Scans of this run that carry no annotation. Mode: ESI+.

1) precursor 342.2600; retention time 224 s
high, over 50%: 342.2625 | mid, 15 to 50%: 181.0523 | low, up to 15%: 161.1360; 163.0677; 163.9097; 173.1192; 173.1378; 197.0077; 204.1340; 205.1932; 238.0580; 240.1433; 241.0314; 255.1690; 263.2387; 291.0913; 314.7240; 323.1942; 325.1999; 340.0529

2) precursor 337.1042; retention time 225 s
high, over 50%: 151.9754; 159.1008; 179.1043; 220.1078; 317.2089; 319.0965; 335.1797; 335.2156 | mid, 15 to 50%: 190.9992; 222.0750; 223.1719; 237.0840; 237.1426; 243.8719; 277.1328; 283.1482; 292.1801; 295.1495; 316.1086; 319.2015; 333.1758; 335.1391; 335.2582

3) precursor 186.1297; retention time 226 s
high, over 50%: 163.1130; 186.1315 | mid, 15 to 50%: 99.0647; 113.0949; 163.9418; 181.9507 | low, up to 15%: 181.1231

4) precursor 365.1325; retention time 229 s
high, over 50%: 105.0699; 184.1684; 231.1368; 275.1535; 302.9213; 314.1047; 330.0344; 347.2024; 363.1353 | mid, 15 to 50%: 133.0844; 149.0204; 151.1097; 275.1952; 311.1725; 319.1591; 325.1450; 336.0961; 345.1133; 359.8385; 363.2248

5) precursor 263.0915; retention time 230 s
high, over 50%: 263.0896 | mid, 15 to 50%: 205.0506 | low, up to 15%: 127.0335; 166.0851; 170.0379; 179.0721; 180.0730; 201.1129; 222.1669; 244.2316; 255.0844

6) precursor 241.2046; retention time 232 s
high, over 50%: 241.2023 | mid, 15 to 50%: 123.1231; 140.1473; 223.2057; 237.1811 | low, up to 15%: 82.0731; 155.1022; 217.9642; 219.0141

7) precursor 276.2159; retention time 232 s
high, over 50%: 276.2154 | mid, 15 to 50%: 107.0723; 186.1889; 217.1033 | low, up to 15%: 222.1602; 228.2002; 233.1287; 259.1993; 265.0325

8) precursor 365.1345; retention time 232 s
high, over 50%: 363.2145; 365.1325 | mid, 15 to 50%: 135.0795; 167.0753; 168.0732; 199.1042; 201.1644; 208.0554; 209.0767; 247.1336; 319.8958; 321.1533; 329.1758; 343.1834; 363.1697 | low, up to 15%: 123.9507; 195.0945; 199.1394; 244.1649; 317.0385; 325.1399; 337.1911; 347.1770

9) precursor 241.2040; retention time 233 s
high, over 50%: 241.2051 | low, up to 15%: 85.0701; 95.0830; 102.0929; 123.1157; 171.1389; 177.1233; 185.1182; 195.2122; 198.9559; 205.1898; 221.1181; 223.2159; 226.1796; 239.0862

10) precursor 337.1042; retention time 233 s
high, over 50%: 337.1079 | low, up to 15%: 167.0639; 177.1318; 184.0664; 237.1034; 252.1607; 277.1429; 291.2531; 301.1597; 311.2069; 313.8884; 318.2288; 320.1360; 334.1836; 335.1861; 335.2232

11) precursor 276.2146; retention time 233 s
high, over 50%: 276.2147 | mid, 15 to 50%: 87.0438 | low, up to 15%: 117.0729; 158.0491; 164.8688; 166.9742; 169.1042; 190.1887; 191.1886; 216.9711; 217.1469; 232.9829; 234.1048; 234.9901; 241.1500; 241.1923; 252.0193; 261.1350; 265.1099

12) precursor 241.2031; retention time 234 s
high, over 50%: 241.2030 | mid, 15 to 50%: 123.1176 | low, up to 15%: 81.0703; 84.0831; 95.0879; 96.0865; 97.0988; 111.1136; 124.1224; 137.0923; 140.1382; 143.1130; 155.1048; 167.1016; 172.9913; 181.0863; 183.1039; 185.1562; 191.0733; 195.1348; 199.1671; 200.9513; 203.1257; 205.2042; 207.1338; 224.2061

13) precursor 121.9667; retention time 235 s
high, over 50%: 121.9643 | mid, 15 to 50%: 103.9572; 105.0299

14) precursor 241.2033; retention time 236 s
high, over 50%: 123.1168; 241.2038 | low, up to 15%: 81.0373; 111.0828; 119.0867; 124.1262; 149.1049; 169.1237; 198.1563; 201.9180; 205.1937; 209.1210; 218.9678

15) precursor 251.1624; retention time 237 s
high, over 50%: 251.1608 | low, up to 15%: 247.0783

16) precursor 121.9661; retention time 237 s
high, over 50%: 121.9683

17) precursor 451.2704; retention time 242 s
high, over 50%: 451.2688 | mid, 15 to 50%: 335.1761 | low, up to 15%: 96.0862; 153.0867; 161.0949; 227.1241; 237.2139; 239.1247; 249.1498; 251.1273; 265.0993; 271.1142; 271.1454; 277.1081; 302.1779; 311.1247; 312.2242; 327.0015; 333.1778; 339.0704; 386.2114; 393.2234; 393.2948; 409.0683; 417.2453; 427.8831; 431.2700; 449.2473

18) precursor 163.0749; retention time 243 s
high, over 50%: 105.0338; 163.0735 | low, up to 15%: 131.0479

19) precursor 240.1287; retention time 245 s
high, over 50%: 163.0749 | mid, 15 to 50%: 113.1342; 135.0839; 137.1362; 181.0888; 223.2099; 232.0301; 237.0046 | low, up to 15%: 105.0330

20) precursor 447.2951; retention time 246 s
high, over 50%: 447.2968 | mid, 15 to 50%: 133.0842; 347.2103; 349.0621; 433.2044; 445.2599 | low, up to 15%: 145.0467; 155.0691; 173.0819; 183.1136; 184.1255; 188.0849; 195.1121; 215.1235; 245.1290; 246.1259; 247.1265; 293.1339; 303.1805; 338.1678; 363.1566; 363.2031; 381.1275; 388.2022; 390.1801; 391.2318; 429.1777; 431.2005

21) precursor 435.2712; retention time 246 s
high, over 50%: 435.2733 | mid, 15 to 50%: 189.1090; 401.2189 | low, up to 15%: 147.0083; 155.0710; 162.0878; 181.1212; 187.0724; 197.0791; 210.0998; 214.0799; 215.1304; 217.1190; 245.0778; 260.1694; 261.1175; 261.1376; 267.0172; 273.0432; 335.0464; 335.1788; 363.1726; 377.2005; 378.1959; 395.1282; 414.2498; 433.2397; 433.2730

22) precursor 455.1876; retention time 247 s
high, over 50%: 455.1896 | mid, 15 to 50%: 453.2049 | low, up to 15%: 99.9869; 117.0535; 137.0526; 149.0930; 161.0958; 164.9884; 168.1092; 239.0935; 261.1009; 263.0966; 263.2084; 265.2892; 267.1477; 284.0955; 284.1252; 298.1356; 304.0850; 327.1928; 335.2174; 385.1977; 398.3158; 419.1435; 431.1247; 432.2818; 435.9532; 452.2530

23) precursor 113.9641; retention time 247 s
high, over 50%: 113.0231; 113.9651; 114.0576; 114.0903

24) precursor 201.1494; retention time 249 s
high, over 50%: 89.0557; 103.0994; 127.1092; 145.1127; 159.9678; 177.9794; 183.1405

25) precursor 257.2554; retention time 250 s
high, over 50%: 257.2574 | mid, 15 to 50%: 212.1995 | low, up to 15%: 83.0491; 143.0817; 155.1329; 163.0671; 164.9580; 197.1051; 212.1707; 213.2080; 220.8257; 240.0924; 242.1153; 255.0047

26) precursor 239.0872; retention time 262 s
high, over 50%: 239.0889 | low, up to 15%: 111.1197; 133.0892; 143.1043; 204.1048

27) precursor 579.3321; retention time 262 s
high, over 50%: 89.0571; 133.0824; 177.1082 | mid, 15 to 50%: 97.0616; 102.0639; 117.0898; 134.0847; 199.1232; 221.1377; 283.1730; 579.3334 | low, up to 15%: 87.0485; 99.0384; 101.0862; 163.0698; 176.8559; 223.1516; 232.1166; 253.2217; 263.1339; 283.1469; 337.1113; 350.1857; 387.1355; 525.2910; 569.3212; 577.3176; 577.3524

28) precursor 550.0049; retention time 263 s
high, over 50%: 115.9629; 133.0853; 224.1273; 230.9270; 245.9423; 247.0095; 279.1064; 291.1339; 297.1739; 378.2287; 431.9539; 451.9454; 491.2831; 527.0412; 533.3235 | mid, 15 to 50%: 177.0487; 197.0855; 202.9604; 221.1481; 265.1179; 295.1519; 321.1434; 367.2497; 374.2117; 435.1690; 495.2784; 503.2699; 548.3709

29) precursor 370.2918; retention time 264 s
high, over 50%: 370.2915 | mid, 15 to 50%: 119.0860; 147.0677; 173.0953; 209.1224; 241.1752; 243.1643; 299.2320; 323.0996; 368.2488 | low, up to 15%: 122.9072; 170.0840; 193.0804; 200.0221; 206.1114; 242.1753; 247.1602; 281.1746; 346.0751; 349.1080

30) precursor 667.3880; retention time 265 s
high, over 50%: 667.3890 | mid, 15 to 50%: 177.1094 | low, up to 15%: 87.0423; 113.0570; 131.0804; 133.0867; 137.0603; 155.0961; 161.1001; 182.0641; 189.0488; 198.8534; 203.1045; 219.1101; 221.1485; 251.0755; 260.1707; 265.1591; 335.1827; 337.0903; 363.2405; 384.1390; 405.2484; 419.2339; 526.0850; 530.2602; 629.3469; 665.3507

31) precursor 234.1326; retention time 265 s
high, over 50%: 189.9953; 197.0067; 217.1031; 218.1233

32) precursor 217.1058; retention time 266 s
high, over 50%: 217.1046 | mid, 15 to 50%: 173.0758; 173.1119 | low, up to 15%: 99.0760; 199.1081

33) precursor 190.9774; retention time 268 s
high, over 50%: 167.9629 | mid, 15 to 50%: 132.9239 | low, up to 15%: 98.9397; 115.1134; 141.9505; 149.9493; 173.0758; 174.0932; 186.9596; 187.9958

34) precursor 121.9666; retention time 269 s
high, over 50%: 121.9660 | low, up to 15%: 122.0698; 122.0952; 122.1185

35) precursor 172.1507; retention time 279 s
high, over 50%: 128.1067; 142.1231; 172.1523 | mid, 15 to 50%: 95.0871; 104.0695; 112.0807; 114.0877; 115.0837; 168.1372; 170.1520 | low, up to 15%: 140.1024; 154.1185; 156.1368

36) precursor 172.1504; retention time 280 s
high, over 50%: 128.1057 | mid, 15 to 50%: 100.0736; 129.1075; 142.1234; 143.1271; 154.1205; 156.1376; 170.1561; 172.1483 | low, up to 15%: 90.9023; 146.0249; 155.1275; 166.1489

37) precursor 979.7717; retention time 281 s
high, over 50%: 240.2316 | mid, 15 to 50%: 241.2354; 343.2957; 685.5850; 686.5910 | low, up to 15%: 344.3006; 365.2710; 687.5886

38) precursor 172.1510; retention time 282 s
high, over 50%: 128.1069 | mid, 15 to 50%: 114.0929; 142.1212; 168.1364; 170.1541 | low, up to 15%: 109.9553; 156.1363

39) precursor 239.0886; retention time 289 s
high, over 50%: 239.0874 | low, up to 15%: 222.1581; 223.1331

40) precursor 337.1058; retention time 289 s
high, over 50%: 337.1039 | mid, 15 to 50%: 171.1377; 207.1037 | low, up to 15%: 84.0821; 96.0868; 97.1029; 111.1160; 155.1037; 180.1095; 193.0829; 195.2121; 196.2200; 217.1243; 221.1200; 235.1386; 247.1058; 277.1911; 303.2242; 303.2430; 331.0723; 335.1890; 335.2383

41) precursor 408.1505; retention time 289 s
high, over 50%: 113.0534; 149.0651; 219.1395; 225.1830; 226.0529; 226.1651; 261.2184; 300.1793; 309.2230; 314.2100; 368.1798; 383.1677; 390.1285; 391.2138 | mid, 15 to 50%: 139.0468; 211.1242; 235.1385; 293.0620; 349.7083; 352.1516; 369.2291; 373.2752; 392.2404; 406.3309

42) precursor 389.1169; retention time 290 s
high, over 50%: 229.9428; 384.1166 | mid, 15 to 50%: 93.0718; 113.9606; 131.9732; 163.1446; 187.0466; 191.0457; 211.9246; 225.1042; 227.1148; 245.1213; 245.1511; 263.1339; 284.2541; 285.1495; 286.1483; 287.1217; 287.1467; 309.2023; 327.2480; 348.0961; 366.1020; 387.2940 | low, up to 15%: 230.1055; 246.1017; 252.8256; 355.2319

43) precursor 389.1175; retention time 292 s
high, over 50%: 211.9304; 229.9374; 286.1479; 366.1088; 384.1147 | mid, 15 to 50%: 113.9614; 131.9736; 149.0230; 227.1037; 231.9315; 241.1729; 245.1161; 263.1352; 301.8638; 307.1819; 361.0995; 367.1052; 386.1239; 387.1212; 387.2370 | low, up to 15%: 114.9679; 193.9125; 277.2218; 278.8511; 343.0860; 371.0333; 371.2729; 373.7186

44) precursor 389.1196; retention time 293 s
high, over 50%: 387.2337 | mid, 15 to 50%: 384.1143 | low, up to 15%: 113.9609; 129.9785; 131.9730; 167.0370; 172.9757; 184.0160; 184.1374; 198.0604; 211.9325; 221.0584; 229.9452; 243.1881; 245.1217; 261.2202; 263.0916; 263.1252; 286.1368; 343.0860; 348.0890; 360.1635; 361.1000; 366.1041; 367.0985; 373.2709; 386.1072; 389.1143

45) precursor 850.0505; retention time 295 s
high, over 50%: 808.0015 | mid, 15 to 50%: 675.9876; 809.0049; 850.0466 | low, up to 15%: 229.9392; 245.9332; 248.9218; 267.0005; 299.9248; 319.9313; 439.9946; 451.9539; 523.9548; 543.9614; 563.9747; 583.9717; 655.9820; 696.0054

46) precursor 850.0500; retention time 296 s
high, over 50%: 808.0024 | mid, 15 to 50%: 675.9777; 808.9988; 850.0411 | low, up to 15%: 230.9219; 243.9362; 245.9317; 247.9275; 282.1015; 291.0674; 294.0888; 297.1039; 319.1490; 319.9388; 321.1374; 335.9474; 347.1816; 359.9514; 360.9243; 411.9415; 431.9543; 434.9180; 442.0003; 451.9518; 479.1614; 543.9725; 563.9719; 809.0731

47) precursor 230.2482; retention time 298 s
high, over 50%: 83.0840; 149.9391; 188.9130; 224.9029; 226.9012 | mid, 15 to 50%: 155.1432

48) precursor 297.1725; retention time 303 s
high, over 50%: 85.1032; 280.2630 | mid, 15 to 50%: 99.1164; 113.1342; 123.0562; 161.0129; 250.2547; 262.2538; 263.2483 | low, up to 15%: 86.1037; 113.1003; 124.1108; 186.1122; 197.1884; 215.1122; 239.2215; 240.2393; 245.2136; 270.0226; 278.2519; 281.2804

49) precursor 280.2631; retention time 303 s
high, over 50%: 250.2498; 278.2450 | mid, 15 to 50%: 107.0821; 110.1056; 111.1146; 149.0214; 153.0898; 159.1118; 162.1335; 192.0898; 203.1435; 217.1885; 223.1078; 223.1293; 223.1625; 239.1941; 243.1843; 260.2275; 261.2352; 278.2779

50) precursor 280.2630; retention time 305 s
high, over 50%: 123.1186; 205.0583; 217.1902; 222.1474; 245.1456 | mid, 15 to 50%: 237.1992; 260.2269; 263.1613

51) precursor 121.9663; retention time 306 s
high, over 50%: 121.9654 | low, up to 15%: 95.0851

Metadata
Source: Homo sapiens
Instrument: maXis
Preparation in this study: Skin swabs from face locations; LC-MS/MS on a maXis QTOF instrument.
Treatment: Colgate facial cleanser
Material: facial skin swab
Time: day 14, 84 hours after use
Study: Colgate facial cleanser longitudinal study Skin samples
